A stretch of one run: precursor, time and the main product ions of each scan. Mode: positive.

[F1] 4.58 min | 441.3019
214.9487 24
222.8081 74
222.9198 74
227.1979 100

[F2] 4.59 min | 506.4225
88.0734 9
88.1133 19
116.1083 2
506.4156 100

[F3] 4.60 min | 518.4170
100.1065 10
100.1150 3
518.4171 100

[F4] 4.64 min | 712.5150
88.1125 4
712.5060 30
712.5219 100

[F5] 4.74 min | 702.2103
223.0652 4
267.0056 5
281.0526 9
297.0748 4
315.0874 2
340.9998 2
341.0208 13
355.0721 30
371.1021 26
429.0897 16
445.1263 26
667.1831 15
702.2134 100

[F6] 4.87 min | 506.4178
88.1134 21
116.1440 3
506.4229 100

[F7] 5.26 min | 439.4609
88.1140 34
149.0217 9
352.3633 10
352.3872 19
422.2275 11
422.3653 5
439.4664 100

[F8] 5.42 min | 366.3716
88.1134 80
201.0449 61
279.0911 100
279.1022 94
349.3517 75

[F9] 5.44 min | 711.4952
59.0615 4
711.4999 100

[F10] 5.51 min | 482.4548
264.2676 15
283.1700 55
464.4515 100

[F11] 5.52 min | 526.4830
100.1123 44
526.4811 100

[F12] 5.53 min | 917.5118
286.9893 16
527.4766 5
917.5037 100

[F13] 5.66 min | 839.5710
579.5345 100
822.5504 17
839.5733 29

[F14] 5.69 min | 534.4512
88.1127 30
427.0948 4
534.4473 100

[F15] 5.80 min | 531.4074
531.1537 3
531.2204 11
531.2838 16
531.4072 100

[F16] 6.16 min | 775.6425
184.0735 18
717.5894 100
775.6448 24

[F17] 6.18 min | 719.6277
184.0729 100
185.0764 31
186.0778 12
701.5867 5

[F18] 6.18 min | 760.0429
579.5164 5
579.5381 31
760.0421 100

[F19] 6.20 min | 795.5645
262.0531 29
739.5726 2
795.5641 100

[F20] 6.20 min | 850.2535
266.9953 11
281.0566 13
355.0696 17
371.0958 48
429.0951 13
579.5354 95
789.5018 9
790.4924 65
850.2408 100

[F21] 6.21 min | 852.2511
100.1118 9
328.3029 5
356.0638 10
371.1031 36
373.1057 25
579.5475 21
580.5441 100
581.5204 9
581.5468 31
852.2552 98

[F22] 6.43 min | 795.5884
579.5372 100
700.2748 16
700.3073 10
778.5299 4
778.5628 16
795.5998 16

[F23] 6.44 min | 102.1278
60.0461 19
60.0587 3
60.0833 17
102.1297 100

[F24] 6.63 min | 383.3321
141.0990 1
174.9492 1
197.0678 3
218.9117 2
218.9482 3
256.9558 1
256.9706 2
257.0000 2
260.9589 4
301.0743 3
322.9927 10
323.0096 3
323.0266 1
323.2296 3
325.2793 2
339.0032 5
383.3334 100

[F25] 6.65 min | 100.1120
55.0571 100
83.0881 89
100.1151 67

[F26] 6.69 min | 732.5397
89.0592 3
133.0874 3
184.0729 2
547.3281 8
732.5435 100

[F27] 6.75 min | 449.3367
59.0620 28
449.3389 100

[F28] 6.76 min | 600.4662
415.2399 25
415.2577 18
415.2805 3
600.4617 100

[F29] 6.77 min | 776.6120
445.2081 11
446.2033 11
715.4564 14
716.4637 100

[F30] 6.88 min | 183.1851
99.0956 3
183.1845 100

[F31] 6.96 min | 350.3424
83.0522 2
113.0615 2
333.0043 17
350.3416 100

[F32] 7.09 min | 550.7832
264.2646 17
264.2770 4
534.4998 18
534.5380 100
534.5635 12

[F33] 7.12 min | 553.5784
264.2683 48
265.2716 56
282.2805 6
283.2824 7
517.5169 13
535.5278 100

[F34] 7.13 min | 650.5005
334.2361 15
334.2664 4
534.5399 5
650.5045 100

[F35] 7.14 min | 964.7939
413.2648 16
574.5197 100
964.8032 48

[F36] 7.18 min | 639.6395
88.1133 16
264.2687 6
534.5262 12
552.5251 6
552.5424 4
639.6406 100

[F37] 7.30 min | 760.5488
579.5339 4
603.9091 4
760.5480 100

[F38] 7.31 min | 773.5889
86.0978 5
184.0718 29
762.5834 88
762.6216 100
773.5840 30

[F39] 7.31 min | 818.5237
445.1944 4
715.4561 17
758.5026 100
818.5212 48

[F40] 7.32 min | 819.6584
429.2270 4
445.1893 4
446.2070 6
579.5295 30
579.5511 18
715.4765 7
716.4649 15
720.5425 35
720.5706 10
758.4916 6
758.5156 9
759.5014 100
759.5463 9
762.5981 6
819.6560 32

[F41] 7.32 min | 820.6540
184.0723 12
762.6002 100
820.6538 24

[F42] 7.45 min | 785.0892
146.9807 22
253.2497 6
579.5371 40
601.5167 78
725.5145 100
783.4703 4
785.0803 17

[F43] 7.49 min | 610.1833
221.0823 14
267.0025 6
281.0522 17
355.0713 46
415.0488 3
610.1860 100

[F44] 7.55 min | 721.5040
451.2148 12
579.5407 19
580.5353 100

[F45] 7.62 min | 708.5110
495.2485 8
495.2742 34
551.3276 52
607.3856 43
663.4388 60
663.4730 57
708.5031 100

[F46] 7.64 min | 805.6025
143.1201 8
143.1546 100
413.2656 10
414.2695 10
415.2675 14
745.4636 12
745.5342 5
805.6057 73

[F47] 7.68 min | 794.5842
132.1383 17
416.9465 1
446.9909 2
609.5785 6
699.2611 3
729.3333 2
759.3531 4
794.5881 100

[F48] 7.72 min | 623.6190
59.0621 1
88.1072 3
623.6129 100

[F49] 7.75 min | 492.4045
60.0862 5
100.1101 7
102.1280 69
251.0456 3
251.0680 3
363.1671 4
363.1856 7
475.2978 19
492.4002 100

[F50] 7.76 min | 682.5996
496.2752 5
497.2661 5
552.3289 5
553.3076 4
609.4062 27
665.4642 100
682.6011 16

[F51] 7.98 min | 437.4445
88.1135 39
256.9648 91
392.2909 24
437.4495 100

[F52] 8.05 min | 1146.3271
221.0889 3
266.9967 4
281.0538 2
355.0682 10
371.1035 15
429.0896 9
445.1181 6
503.0960 1
503.1135 2
577.1253 2
651.1512 1
1111.2312 7
1111.2836 12
1146.3333 100

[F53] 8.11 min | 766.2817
100.1115 6
580.5451 34
580.5643 8
581.5210 5
766.2831 100

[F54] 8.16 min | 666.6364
88.1117 1
311.2961 19
579.4534 5
631.5318 10
666.6303 100

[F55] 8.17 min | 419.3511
85.1072 69
88.1091 18
89.1142 35
149.0258 92
149.0671 92
254.9821 90
314.9674 100
419.3568 38

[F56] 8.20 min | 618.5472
88.0766 21
88.1115 14
545.3171 7
618.5498 100

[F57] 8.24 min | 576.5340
102.1308 100
277.2209 17
321.2459 55
413.2722 21
559.3768 96

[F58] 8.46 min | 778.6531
221.0476 12
461.2940 3
473.3298 12
725.6177 10
743.6241 61
778.6528 100

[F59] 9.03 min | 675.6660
360.3534 15
640.6312 100

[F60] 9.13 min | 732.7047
88.1141 7
89.0633 2
133.0844 3
177.1121 2
221.1350 1
337.2390 4
547.3270 13
547.3721 1
640.6249 3
645.6127 2
647.5579 2
696.5867 5
715.5970 4
732.6995 100

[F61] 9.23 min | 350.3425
88.1087 3
98.9911 5
332.9968 10
350.3449 100

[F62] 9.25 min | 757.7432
83.0876 1
100.1134 19
337.2458 7
338.2452 6
637.5482 2
696.5954 1
697.5892 20
757.7457 100

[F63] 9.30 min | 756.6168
100.1100 2
337.2443 30
483.3745 9
696.5826 34
738.7130 3
756.6078 100

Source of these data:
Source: Rattus norvegicus
Study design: Rats selectively bred for low (LCR) or high (HCR) running capacity were sampled at rest or after 10 minutes of exercise. Mitochondria isolated from gastrocnemius muscle were profiled by lipidomics-style LC-MS. The design compares exercise versus rest and the two lines.
Material: lipid standards
Run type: standard
Method: positive mode
Study: Metabolomics Workbench ST000671 - GNPS - LCR/HCR rat mitochondrial study
Keywords: Metabolomics Workbench, ST000671, MS analysis
MassIVE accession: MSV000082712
